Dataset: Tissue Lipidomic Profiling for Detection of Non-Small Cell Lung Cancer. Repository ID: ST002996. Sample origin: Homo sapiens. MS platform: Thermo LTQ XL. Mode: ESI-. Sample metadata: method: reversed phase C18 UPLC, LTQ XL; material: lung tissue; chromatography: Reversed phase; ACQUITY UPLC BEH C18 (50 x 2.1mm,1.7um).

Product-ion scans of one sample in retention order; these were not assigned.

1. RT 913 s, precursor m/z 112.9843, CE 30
| m/z | rel. int. |
|---|---|
| 112.9842 | 5 |
| 68.9943 | 100 |

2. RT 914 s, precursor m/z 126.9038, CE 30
| m/z | rel. int. |
|---|---|
| 126.9037 | 100 |
| 126.8799 | 2 |

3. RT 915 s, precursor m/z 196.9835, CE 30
| m/z | rel. int. |
|---|---|
| 196.9835 | 100 |
| 162.8380 | 13 |
| 160.8410 | 6 |
| 130.9912 | 34 |
| 126.9038 | 3 |
| 112.9841 | 3 |
| 103.9750 | 5 |
| 61.9869 | 2 |

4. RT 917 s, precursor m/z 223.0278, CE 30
| m/z | rel. int. |
|---|---|
| 223.0276 | 100 |
| 202.9931 | 12 |
| 182.9867 | 17 |
| 174.9975 | 3 |
| 164.8348 | 8 |
| 158.9867 | 5 |
| 154.9913 | 5 |
| 116.9943 | 6 |
| 92.9942 | 6 |
| 72.0055 | 2 |
| 59.0124 | 3 |

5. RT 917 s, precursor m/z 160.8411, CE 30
| m/z | rel. int. |
|---|---|
| 160.8410 | 100 |
| 157.8623 | 1 |
| 140.9956 | 1 |
| 132.9796 | 1 |

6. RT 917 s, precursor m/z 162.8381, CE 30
| m/z | rel. int. |
|---|---|
| 162.8380 | 100 |
| 142.9915 | 4 |
| 118.9912 | 23 |
| 92.9943 | 3 |
| 65.0130 | 1 |

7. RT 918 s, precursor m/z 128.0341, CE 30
| m/z | rel. int. |
|---|---|
| 128.0340 | 100 |
| 85.0280 | 1 |
| 84.0441 | 1 |
| 82.0283 | 3 |
| 58.9925 | 1 |

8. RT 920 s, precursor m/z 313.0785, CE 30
| m/z | rel. int. |
|---|---|
| 292.9819 | 15 |
| 244.9832 | 4 |
| 93.0000 | 8 |
| 91.0207 | 100 |

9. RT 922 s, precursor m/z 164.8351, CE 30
| m/z | rel. int. |
|---|---|
| 164.8351 | 100 |
| 149.0084 | 19 |
| 147.0439 | 2 |
| 136.9309 | 2 |
| 121.0280 | 4 |
| 120.0448 | 1 |
| 96.9686 | 1 |
| 94.9796 | 1 |
| 82.9830 | 1 |
| 68.0542 | 1 |
| 67.9956 | 1 |

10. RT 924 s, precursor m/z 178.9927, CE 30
| m/z | rel. int. |
|---|---|
| 178.9928 | 44 |
| 131.9943 | 4 |
| 130.9913 | 100 |
| 114.9349 | 21 |
| 92.9942 | 4 |
| 84.9892 | 10 |
| 57.9742 | 16 |

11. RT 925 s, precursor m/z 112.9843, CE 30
| m/z | rel. int. |
|---|---|
| 112.9842 | 5 |
| 68.9943 | 100 |

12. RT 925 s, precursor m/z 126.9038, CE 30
| m/z | rel. int. |
|---|---|
| 126.9037 | 100 |
| 126.8803 | 2 |

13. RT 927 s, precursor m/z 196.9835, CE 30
| m/z | rel. int. |
|---|---|
| 196.9834 | 100 |
| 162.8380 | 15 |
| 160.8410 | 6 |
| 130.9913 | 36 |
| 126.9039 | 3 |
| 112.9843 | 4 |
| 103.9750 | 5 |
| 61.9869 | 2 |

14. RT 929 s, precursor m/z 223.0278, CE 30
| m/z | rel. int. |
|---|---|
| 223.0276 | 100 |
| 203.0094 | 3 |
| 202.9940 | 12 |
| 182.9866 | 20 |
| 164.8350 | 10 |
| 158.9860 | 11 |
| 154.9916 | 5 |
| 144.0656 | 2 |
| 140.8548 | 2 |
| 139.8659 | 2 |
| 116.9944 | 7 |
| 92.9943 | 7 |
| 68.0133 | 2 |
| 60.0339 | 2 |
| 59.0124 | 3 |

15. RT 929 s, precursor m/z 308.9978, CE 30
| m/z | rel. int. |
|---|---|
| 288.9890 | 8 |
| 268.9828 | 7 |
| 267.9875 | 6 |
| 254.7782 | 5 |
| 248.9984 | 10 |
| 248.9762 | 7 |
| 242.9862 | 11 |
| 228.9890 | 7 |
| 224.9949 | 42 |
| 204.9887 | 100 |
| 182.9864 | 6 |
| 128.8767 | 5 |
| 68.9941 | 6 |

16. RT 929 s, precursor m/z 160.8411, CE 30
| m/z | rel. int. |
|---|---|
| 160.8410 | 100 |
| 157.8617 | 1 |
| 132.9802 | 1 |

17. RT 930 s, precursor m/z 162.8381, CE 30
| m/z | rel. int. |
|---|---|
| 162.8380 | 100 |
| 142.9916 | 4 |
| 118.9912 | 19 |
| 92.9943 | 3 |
| 65.0129 | 1 |

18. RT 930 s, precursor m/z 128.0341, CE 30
| m/z | rel. int. |
|---|---|
| 128.0340 | 100 |
| 85.0280 | 1 |
| 84.0441 | 1 |
| 82.0283 | 3 |

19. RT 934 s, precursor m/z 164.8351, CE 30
| m/z | rel. int. |
|---|---|
| 164.8350 | 100 |
| 157.8620 | 1 |
| 149.0082 | 15 |
| 147.0434 | 2 |
| 136.9312 | 2 |
| 121.0280 | 3 |
| 120.0443 | 1 |
| 119.8610 | 1 |
| 116.9943 | 1 |
| 94.9792 | 1 |
| 72.0199 | 1 |
| 57.9742 | 1 |

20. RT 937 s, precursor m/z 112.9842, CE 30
| m/z | rel. int. |
|---|---|
| 112.9842 | 5 |
| 68.9943 | 100 |

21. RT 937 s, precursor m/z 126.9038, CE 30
| m/z | rel. int. |
|---|---|
| 126.9038 | 100 |
| 126.8800 | 2 |

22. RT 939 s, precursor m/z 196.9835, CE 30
| m/z | rel. int. |
|---|---|
| 196.9834 | 100 |
| 162.8380 | 17 |
| 160.8410 | 7 |
| 130.9913 | 36 |
| 126.9037 | 3 |
| 112.9841 | 3 |
| 103.9750 | 5 |
| 61.9868 | 2 |

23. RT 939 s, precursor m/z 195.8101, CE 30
| m/z | rel. int. |
|---|---|
| 195.8101 | 73 |
| 174.9973 | 4 |
| 160.8410 | 100 |
| 130.9914 | 100 |
| 126.9039 | 13 |

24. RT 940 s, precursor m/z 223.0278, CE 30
| m/z | rel. int. |
|---|---|
| 223.0279 | 100 |
| 202.9926 | 17 |
| 182.9864 | 31 |
| 164.8349 | 15 |
| 158.9864 | 15 |
| 154.9913 | 8 |
| 128.0951 | 4 |
| 124.9326 | 3 |
| 116.9944 | 10 |
| 116.0238 | 4 |
| 99.1011 | 3 |
| 92.9942 | 7 |
| 59.0124 | 4 |

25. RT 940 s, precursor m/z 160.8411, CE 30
| m/z | rel. int. |
|---|---|
| 160.8410 | 100 |
| 157.8618 | 1 |

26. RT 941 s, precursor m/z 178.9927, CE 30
| m/z | rel. int. |
|---|---|
| 178.9928 | 47 |
| 130.9913 | 100 |
| 114.9351 | 16 |
| 92.9943 | 4 |
| 84.9890 | 10 |
| 57.9743 | 15 |

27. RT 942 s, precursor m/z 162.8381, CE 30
| m/z | rel. int. |
|---|---|
| 162.8380 | 100 |
| 142.9916 | 4 |
| 118.9912 | 17 |
| 92.9944 | 3 |
| 65.0130 | 1 |

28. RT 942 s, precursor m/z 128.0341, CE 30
| m/z | rel. int. |
|---|---|
| 128.0340 | 100 |
| 85.0280 | 1 |
| 84.0440 | 1 |
| 82.0283 | 3 |
| 58.9924 | 1 |

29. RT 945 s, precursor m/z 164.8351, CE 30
| m/z | rel. int. |
|---|---|
| 164.8351 | 100 |
| 149.0083 | 30 |
| 147.0437 | 1 |
| 136.9312 | 3 |
| 121.0281 | 5 |
| 116.9947 | 2 |
| 94.9789 | 2 |

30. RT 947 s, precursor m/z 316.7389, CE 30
| m/z | rel. int. |
|---|---|
| 316.7387 | 100 |
| 299.2691 | 2 |
| 296.9957 | 8 |
| 276.9898 | 11 |
| 256.9847 | 12 |
| 232.9831 | 6 |
| 228.9913 | 3 |
| 193.0075 | 3 |
| 192.9897 | 3 |
| 164.9952 | 3 |
| 136.9084 | 3 |
| 126.9038 | 8 |
| 112.9840 | 3 |
| 111.9535 | 2 |
| 106.9520 | 3 |
| 76.0214 | 2 |
| 73.8897 | 2 |
| 58.0398 | 2 |

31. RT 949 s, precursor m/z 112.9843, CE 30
| m/z | rel. int. |
|---|---|
| 112.9842 | 6 |
| 68.9943 | 100 |

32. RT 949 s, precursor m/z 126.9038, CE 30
| m/z | rel. int. |
|---|---|
| 126.9037 | 100 |
| 126.8830 | 1 |
| 126.8794 | 1 |

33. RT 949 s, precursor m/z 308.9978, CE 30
| m/z | rel. int. |
|---|---|
| 288.9909 | 8 |
| 268.9850 | 9 |
| 248.9766 | 10 |
| 242.9855 | 12 |
| 224.9956 | 37 |
| 204.9886 | 100 |
| 158.8351 | 5 |
| 156.1308 | 5 |
| 94.9781 | 5 |

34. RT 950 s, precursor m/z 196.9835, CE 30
| m/z | rel. int. |
|---|---|
| 196.9835 | 100 |
| 162.8379 | 10 |
| 160.8410 | 4 |
| 130.9913 | 34 |
| 126.9039 | 2 |

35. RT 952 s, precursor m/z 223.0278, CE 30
| m/z | rel. int. |
|---|---|
| 223.0275 | 100 |
| 202.9936 | 22 |
| 182.9865 | 28 |
| 174.9980 | 5 |
| 158.9862 | 15 |
| 154.9918 | 8 |
| 126.9039 | 5 |
| 116.9944 | 14 |
| 108.9889 | 5 |
| 92.9944 | 16 |
| 61.0248 | 4 |

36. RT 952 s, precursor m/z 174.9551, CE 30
| m/z | rel. int. |
|---|---|
| 174.9547 | 9 |
| 154.9916 | 19 |
| 146.9600 | 100 |
| 118.9649 | 10 |

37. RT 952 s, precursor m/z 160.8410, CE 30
| m/z | rel. int. |
|---|---|
| 160.8410 | 100 |
| 157.8632 | 1 |
| 155.9844 | 1 |
| 140.9963 | 2 |
| 132.9800 | 1 |
| 120.9894 | 1 |
| 104.9842 | 1 |
| 70.9252 | 1 |
| 59.0504 | 1 |
| 59.0122 | 1 |

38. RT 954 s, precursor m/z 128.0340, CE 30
| m/z | rel. int. |
|---|---|
| 128.0340 | 100 |
| 101.0231 | 1 |
| 85.0279 | 1 |
| 84.0440 | 1 |
| 82.0283 | 2 |
| 58.9923 | 1 |

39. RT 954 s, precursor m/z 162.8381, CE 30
| m/z | rel. int. |
|---|---|
| 162.8380 | 100 |
| 142.9913 | 9 |
| 118.9912 | 38 |
| 92.9943 | 6 |
| 65.0129 | 2 |

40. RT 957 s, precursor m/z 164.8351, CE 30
| m/z | rel. int. |
|---|---|
| 164.8350 | 100 |
| 149.0084 | 44 |
| 144.9898 | 2 |
| 121.0279 | 5 |
| 94.9792 | 2 |
| 92.9999 | 3 |

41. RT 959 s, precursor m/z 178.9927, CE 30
| m/z | rel. int. |
|---|---|
| 178.9928 | 48 |
| 158.9864 | 5 |
| 130.9913 | 100 |
| 114.9350 | 10 |
| 92.9942 | 4 |
| 84.9893 | 7 |
| 57.9743 | 11 |

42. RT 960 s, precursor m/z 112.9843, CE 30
| m/z | rel. int. |
|---|---|
| 112.9842 | 5 |
| 68.9943 | 100 |

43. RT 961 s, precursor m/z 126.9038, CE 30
| m/z | rel. int. |
|---|---|
| 126.9037 | 100 |
| 82.0284 | 1 |

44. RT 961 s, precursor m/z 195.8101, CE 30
| m/z | rel. int. |
|---|---|
| 195.8103 | 49 |
| 160.8410 | 75 |
| 154.9914 | 7 |
| 130.9913 | 100 |
| 126.9036 | 7 |

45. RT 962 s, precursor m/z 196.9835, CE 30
| m/z | rel. int. |
|---|---|
| 196.9834 | 100 |
| 162.8380 | 12 |
| 160.8408 | 5 |
| 130.9913 | 36 |
| 126.9037 | 2 |
| 103.9748 | 2 |

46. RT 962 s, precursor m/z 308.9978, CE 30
| m/z | rel. int. |
|---|---|
| 288.9907 | 6 |
| 268.9841 | 6 |
| 248.9973 | 9 |
| 245.0024 | 10 |
| 242.9873 | 7 |
| 228.9902 | 6 |
| 224.9949 | 44 |
| 220.9840 | 5 |
| 204.9890 | 100 |
| 99.0070 | 5 |
| 74.8942 | 5 |

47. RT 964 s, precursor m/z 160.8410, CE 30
| m/z | rel. int. |
|---|---|
| 160.8410 | 100 |
| 150.0412 | 1 |
| 131.9833 | 1 |
| 120.9896 | 1 |
| 104.9849 | 1 |
| 92.9939 | 1 |
| 74.0840 | 1 |
| 59.0126 | 1 |

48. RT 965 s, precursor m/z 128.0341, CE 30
| m/z | rel. int. |
|---|---|
| 128.0340 | 100 |
| 85.0281 | 1 |
| 84.0442 | 1 |
| 82.0283 | 3 |
| 58.9924 | 1 |

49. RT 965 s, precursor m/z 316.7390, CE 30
| m/z | rel. int. |
|---|---|
| 316.7389 | 100 |
| 296.9965 | 5 |
| 276.9910 | 6 |
| 266.9837 | 3 |
| 256.9843 | 7 |
| 232.9832 | 4 |
| 228.9884 | 3 |
| 204.9891 | 3 |
| 192.9912 | 3 |
| 169.0069 | 4 |
| 154.9899 | 2 |
| 136.9085 | 4 |
| 126.9040 | 6 |
| 112.9842 | 7 |
| 75.0685 | 2 |
| 51.0400 | 2 |

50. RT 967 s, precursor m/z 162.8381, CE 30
| m/z | rel. int. |
|---|---|
| 162.8380 | 100 |
| 142.9914 | 7 |
| 118.9912 | 30 |
| 92.9941 | 5 |
| 68.9944 | 1 |
| 65.0130 | 2 |

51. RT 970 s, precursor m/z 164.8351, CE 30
| m/z | rel. int. |
|---|---|
| 164.8350 | 100 |
| 159.8585 | 2 |
| 149.0084 | 16 |
| 147.0438 | 1 |
| 136.9314 | 2 |
| 121.0279 | 5 |
| 121.0090 | 2 |
| 119.9944 | 1 |
| 116.9939 | 2 |
| 94.9791 | 1 |

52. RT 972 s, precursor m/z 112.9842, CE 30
| m/z | rel. int. |
|---|---|
| 112.9842 | 5 |
| 68.9943 | 100 |

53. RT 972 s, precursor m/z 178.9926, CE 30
| m/z | rel. int. |
|---|---|
| 178.9927 | 49 |
| 158.9870 | 6 |
| 130.9913 | 100 |
| 114.9350 | 10 |
| 92.9942 | 5 |
| 84.9892 | 6 |
| 57.9742 | 11 |

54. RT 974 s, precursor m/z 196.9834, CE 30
| m/z | rel. int. |
|---|---|
| 196.9835 | 100 |
| 162.8380 | 18 |
| 160.8409 | 7 |
| 131.9946 | 2 |
| 130.9913 | 31 |
| 126.9038 | 2 |
| 112.9840 | 2 |
| 103.9751 | 2 |

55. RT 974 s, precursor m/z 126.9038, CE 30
| m/z | rel. int. |
|---|---|
| 126.9037 | 100 |
| 126.8800 | 2 |

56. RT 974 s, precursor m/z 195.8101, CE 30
| m/z | rel. int. |
|---|---|
| 195.8101 | 81 |
| 174.9982 | 5 |
| 160.8409 | 100 |
| 154.9911 | 4 |
| 130.9913 | 97 |
| 128.0339 | 6 |
| 126.9036 | 8 |

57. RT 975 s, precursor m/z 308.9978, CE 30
| m/z | rel. int. |
|---|---|
| 268.9846 | 6 |
| 248.9760 | 7 |
| 245.0018 | 6 |
| 242.9845 | 10 |
| 240.9891 | 5 |
| 228.9890 | 7 |
| 224.9947 | 38 |
| 212.2250 | 5 |
| 204.9886 | 100 |
| 186.1459 | 6 |
| 182.9883 | 5 |
| 125.1381 | 5 |
| 123.9238 | 5 |
| 87.0072 | 5 |
| 51.0320 | 4 |

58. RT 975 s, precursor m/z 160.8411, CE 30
| m/z | rel. int. |
|---|---|
| 160.8410 | 100 |
| 157.8616 | 1 |
| 125.8712 | 1 |
| 73.0280 | 1 |

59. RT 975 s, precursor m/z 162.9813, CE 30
| m/z | rel. int. |
|---|---|
| 162.9812 | 5 |
| 142.9914 | 23 |
| 118.9912 | 100 |
| 92.9943 | 15 |
| 68.9942 | 4 |
| 65.0131 | 5 |

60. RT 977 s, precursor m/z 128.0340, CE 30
| m/z | rel. int. |
|---|---|
| 128.0340 | 100 |
| 101.0225 | 1 |
| 85.0281 | 1 |
| 84.0439 | 1 |
| 82.0283 | 2 |

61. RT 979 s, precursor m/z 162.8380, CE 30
| m/z | rel. int. |
|---|---|
| 162.8381 | 100 |
| 142.9915 | 5 |
| 118.9912 | 14 |
| 92.9943 | 2 |
| 68.9941 | 1 |

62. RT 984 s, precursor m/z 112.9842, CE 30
| m/z | rel. int. |
|---|---|
| 112.9842 | 6 |
| 68.9943 | 100 |

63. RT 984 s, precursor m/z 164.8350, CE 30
| m/z | rel. int. |
|---|---|
| 164.8351 | 100 |
| 157.8618 | 1 |
| 149.0085 | 5 |
| 147.0442 | 1 |
| 145.0090 | 1 |
| 136.9311 | 1 |
| 121.0282 | 2 |
| 121.0091 | 1 |
| 119.9943 | 1 |
| 116.9943 | 1 |
| 112.9686 | 1 |

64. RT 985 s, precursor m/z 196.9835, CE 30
| m/z | rel. int. |
|---|---|
| 196.9834 | 100 |
| 162.8380 | 29 |
| 160.8409 | 11 |
| 130.9913 | 34 |
| 126.9037 | 2 |
| 112.9841 | 4 |
| 103.9751 | 4 |
| 61.9868 | 2 |

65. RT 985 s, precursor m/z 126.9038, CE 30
| m/z | rel. int. |
|---|---|
| 126.9037 | 100 |
| 82.0283 | 1 |
| 76.9560 | 1 |

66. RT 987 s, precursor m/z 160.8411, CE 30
| m/z | rel. int. |
|---|---|
| 160.8411 | 100 |
| 157.8620 | 1 |

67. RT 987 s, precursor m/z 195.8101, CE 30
| m/z | rel. int. |
|---|---|
| 195.8101 | 83 |
| 160.8410 | 100 |
| 154.9917 | 4 |
| 130.9913 | 70 |
| 126.9035 | 8 |

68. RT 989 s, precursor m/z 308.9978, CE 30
| m/z | rel. int. |
|---|---|
| 288.9897 | 8 |
| 278.9401 | 5 |
| 268.9824 | 8 |
| 248.9790 | 14 |
| 242.9860 | 17 |
| 228.9904 | 7 |
| 224.9949 | 39 |
| 209.1536 | 6 |
| 204.9886 | 100 |
| 165.8140 | 5 |
| 104.9527 | 6 |
| 97.9551 | 5 |
| 90.0841 | 6 |
| 70.0862 | 4 |

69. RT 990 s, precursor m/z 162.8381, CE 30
| m/z | rel. int. |
|---|---|
| 162.8380 | 100 |
| 142.9913 | 2 |
| 118.9913 | 9 |
| 92.9944 | 1 |

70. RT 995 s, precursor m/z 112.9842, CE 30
| m/z | rel. int. |
|---|---|
| 112.9841 | 6 |
| 68.9943 | 100 |

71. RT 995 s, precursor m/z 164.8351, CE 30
| m/z | rel. int. |
|---|---|
| 164.8351 | 100 |
| 159.8593 | 1 |
| 149.0083 | 4 |
| 147.0438 | 1 |
| 144.9894 | 1 |
| 136.9308 | 1 |
| 121.0284 | 3 |
| 121.0100 | 1 |
| 96.9577 | 1 |
| 94.9793 | 1 |
| 76.9142 | 1 |
| 74.9725 | 1 |
| 68.9973 | 1 |

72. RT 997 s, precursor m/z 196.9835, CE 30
| m/z | rel. int. |
|---|---|
| 196.9835 | 100 |
| 162.8381 | 28 |
| 160.8410 | 10 |
| 130.9914 | 36 |
| 126.9038 | 3 |
| 112.9841 | 4 |
| 103.9752 | 7 |
| 68.9942 | 2 |
| 61.9869 | 2 |

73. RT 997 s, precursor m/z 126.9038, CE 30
| m/z | rel. int. |
|---|---|
| 126.9038 | 100 |
| 126.8801 | 3 |

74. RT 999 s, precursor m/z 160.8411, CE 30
| m/z | rel. int. |
|---|---|
| 160.8685 | 1 |
| 160.8410 | 100 |
